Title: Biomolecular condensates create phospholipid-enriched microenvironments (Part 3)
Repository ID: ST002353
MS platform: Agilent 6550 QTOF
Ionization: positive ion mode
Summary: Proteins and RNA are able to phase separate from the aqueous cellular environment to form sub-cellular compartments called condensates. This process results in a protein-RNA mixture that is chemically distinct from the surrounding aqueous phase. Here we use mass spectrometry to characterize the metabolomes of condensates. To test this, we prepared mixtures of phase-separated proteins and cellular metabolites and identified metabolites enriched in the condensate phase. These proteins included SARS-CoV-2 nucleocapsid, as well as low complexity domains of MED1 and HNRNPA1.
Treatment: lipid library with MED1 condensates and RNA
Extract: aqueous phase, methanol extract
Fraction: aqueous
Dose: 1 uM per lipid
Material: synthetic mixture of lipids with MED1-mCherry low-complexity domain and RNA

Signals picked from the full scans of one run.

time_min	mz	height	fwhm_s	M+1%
10.45	149.010	3.1e4	10	-
10.46	253.192	2.3e4	5	-
10.46	254.223	1.9e4	7	-
10.48	666.208	2.6e4	5	-
10.48	196.135	2.5e4	4	-
10.48	240.210	2.3e4	8	-
10.48	228.269	2.3e4	6	-
10.50	219.135	4.0e4	5	-
10.50	157.134	2.2e4	5	-
10.50	180.138	2.2e4	6	-
10.50	280.238	1.8e4	7	-
10.51	115.123	4.1e4	6	-
10.51	102.127	3.3e4	5	-
10.51	1113.472	3.2e4	4	-
10.51	257.173	3.1e4	6	-
10.51	302.197	2.9e4	10	-
10.51	384.256	2.1e4	8	-
10.53	212.176	3.9e4	6	-
10.53	220.047	3.7e4	7	-
10.53	104.071	2.6e4	7	-
10.53	208.046	1.8e4	5	-
10.53	249.073	1.6e4	4	-
10.53	393.082	1.4e4	6	-
10.55	412.281	2.8e4	7	-
10.55	225.196	2.7e4	8	-
10.55	179.020	2.3e4	6	-
10.55	176.140	2.1e4	6	-
10.55	129.102	2.1e4	4	-
10.55	473.265	1.8e4	6	-
10.55	461.359	1.5e4	4	-
10.55	283.202	1.4e4	5	-
10.55	725.261	1.4e4	5	-
10.56	629.151	3.8e4	5	-
10.56	187.072	3.8e4	5	-
10.56	379.183	3.1e4	7	-
10.58	452.119	2.1e4	4	-
10.60	682.186	4.1e4	5	-
10.60	681.189	3.6e4	6	-
10.60	140.002	2.0e4	5	-
10.61	645.117	3.3e4	5	-
